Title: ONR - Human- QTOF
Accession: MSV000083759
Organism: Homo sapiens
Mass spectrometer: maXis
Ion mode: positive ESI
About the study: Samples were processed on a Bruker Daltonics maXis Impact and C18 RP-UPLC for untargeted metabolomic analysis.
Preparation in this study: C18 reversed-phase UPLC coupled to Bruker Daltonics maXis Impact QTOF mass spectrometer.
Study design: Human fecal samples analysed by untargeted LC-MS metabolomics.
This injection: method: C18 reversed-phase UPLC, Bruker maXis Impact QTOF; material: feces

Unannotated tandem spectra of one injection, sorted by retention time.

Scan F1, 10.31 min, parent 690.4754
690.4750; 100%
552.5385; 4%
687.5035; 1%
550.5273; 1%
688.4481; 1%
553.5475; 1%
157.1229; 1%
669.9565; 1%

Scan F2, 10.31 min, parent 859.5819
859.5820; 100%
856.6270; 5%
855.6213; 4%
857.6144; 3%
633.3836; 3%
227.2011; 1%
856.5543; 1%
634.3964; 1%
857.0662; 1%
815.5687; 1%
858.0720; 1%
816.0639; 1%

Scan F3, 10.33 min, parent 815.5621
815.5619; 100%
589.3596; 2%
812.5991; 1%
813.5789; 1%
764.5118; 1%
765.0155; 1%
811.5931; 1%
590.3630; 1%

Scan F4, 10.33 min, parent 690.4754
690.4751; 100%
552.5413; 2%
157.1228; 1%
553.5478; 1%
669.4526; 1%
687.4954; 1%
688.4422; 1%
550.5234; 1%

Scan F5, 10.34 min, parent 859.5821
859.5809; 100%
856.6223; 6%
857.6095; 5%
855.6251; 5%
717.4422; 3%
701.4512; 2%
815.5626; 2%
816.0630; 2%
702.4536; 1%
227.2029; 1%
718.4511; 1%
855.5648; 1%
778.5294; 1%
779.0310; 1%

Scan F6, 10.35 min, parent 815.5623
815.5621; 100%
589.3654; 1%
812.6001; 1%
813.5651; 1%
764.5133; 1%
811.5952; 1%
117.0916; 1%
765.0163; 1%

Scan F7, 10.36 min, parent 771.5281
771.5288; 100%
545.3346; 10%
768.5733; 3%
546.3332; 3%
769.5538; 2%
101.0597; 2%
547.3422; 1%
690.4809; 1%
712.5961; 1%
115.0743; 1%
227.2030; 1%
767.5784; 1%
517.3071; 1%
690.9719; 1%

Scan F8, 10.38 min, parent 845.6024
845.6025; 100%
227.2019; 1%
228.2061; 1%
843.5801; 1%

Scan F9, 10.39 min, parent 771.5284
771.5282; 100%
545.3335; 9%
101.0609; 3%
769.5490; 2%
768.5752; 2%
546.3410; 2%
767.5629; 1%
712.5912; 1%
227.2032; 1%
770.0076; 1%
489.2729; 1%
768.5037; 1%
159.1049; 1%
81.0305; 1%

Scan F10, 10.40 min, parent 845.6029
845.6030; 100%
227.2024; 1%
228.2054; 1%

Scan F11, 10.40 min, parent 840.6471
227.2025; 100%
228.2057; 16%
840.6467; 11%
255.2342; 3%

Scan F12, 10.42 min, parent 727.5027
727.5019; 100%
501.3076; 17%
725.5214; 5%
502.3112; 5%
724.5396; 4%
131.1083; 2%
227.2021; 2%
473.2752; 2%
337.2557; 1%
412.2903; 1%
503.3094; 1%
189.1500; 1%
319.1366; 1%
725.9847; 1%

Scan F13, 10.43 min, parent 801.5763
801.5760; 100%
227.2030; 1%

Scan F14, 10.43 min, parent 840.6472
227.2027; 100%
228.2054; 15%
840.6491; 11%
255.2343; 7%
199.1709; 5%

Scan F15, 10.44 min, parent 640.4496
640.4491; 100%
637.4715; 6%
638.4749; 3%
227.2030; 1%
637.4092; 1%

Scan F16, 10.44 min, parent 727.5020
727.5027; 100%
501.3091; 14%
725.5300; 5%
502.3117; 5%
724.5417; 4%
131.1079; 3%
412.2880; 2%
640.9448; 2%
640.4473; 2%
445.2457; 1%
529.3462; 1%
73.0653; 1%
725.9880; 1%
724.4851; 1%

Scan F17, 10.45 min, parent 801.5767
801.5767; 100%
227.2024; 1%

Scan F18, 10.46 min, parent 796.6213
227.2024; 100%
228.2058; 15%
796.6217; 9%
199.1709; 4%
255.2339; 4%

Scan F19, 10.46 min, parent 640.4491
640.4490; 100%
637.4725; 3%
638.4739; 2%
283.2657; 1%

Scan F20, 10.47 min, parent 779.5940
227.2025; 100%
228.2056; 14%
255.2341; 5%
199.1712; 5%

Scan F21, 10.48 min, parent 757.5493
757.5494; 100%

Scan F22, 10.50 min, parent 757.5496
757.5497; 100%
757.9183; 1%

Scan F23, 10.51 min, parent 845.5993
845.5978; 100%
843.5709; 8%
844.0714; 8%
757.5478; 1%
793.5369; 1%
794.0280; 1%
758.5532; 1%
175.1332; 1%
794.5340; 1%
842.5641; 1%

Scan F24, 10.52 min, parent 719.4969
719.4971; 100%
416.3195; 5%
716.5289; 2%
323.2755; 2%
717.4813; 2%
417.3216; 2%
341.2858; 2%
538.5229; 1%
717.5390; 1%
715.5309; 1%
142.9389; 1%
698.4640; 1%
717.9866; 1%
342.2869; 1%

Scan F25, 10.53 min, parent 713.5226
713.5228; 100%

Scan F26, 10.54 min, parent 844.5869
844.5868; 100%
757.5485; 1%
117.0922; 1%
842.5621; 1%
793.5333; 1%
175.1351; 1%
794.0367; 1%

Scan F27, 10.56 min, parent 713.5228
713.5233; 100%
713.8791; 1%

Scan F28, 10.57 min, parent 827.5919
827.5903; 100%
757.5507; 2%
117.0916; 2%
825.5707; 1%
233.1750; 1%
824.0561; 1%
175.1351; 1%
823.5591; 1%
171.1414; 1%
824.5589; 1%
101.0616; 1%
367.3638; 1%
663.4984; 1%
227.2004; 1%

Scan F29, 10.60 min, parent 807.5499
807.5493; 100%
804.5933; 12%
803.5923; 7%
805.6005; 4%
805.5453; 2%
171.1375; 2%
101.0600; 2%
309.2807; 2%
804.5079; 1%
806.0193; 1%
115.0756; 1%
669.4916; 1%
805.0147; 1%
719.9938; 1%

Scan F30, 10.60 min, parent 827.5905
827.5919; 100%
171.1381; 2%
117.0922; 2%
825.5856; 2%
824.5511; 1%
115.0758; 1%
663.4969; 1%
175.1350; 1%
227.2002; 1%
713.5199; 1%
825.0638; 1%
525.4678; 1%
741.5085; 1%
823.5395; 1%
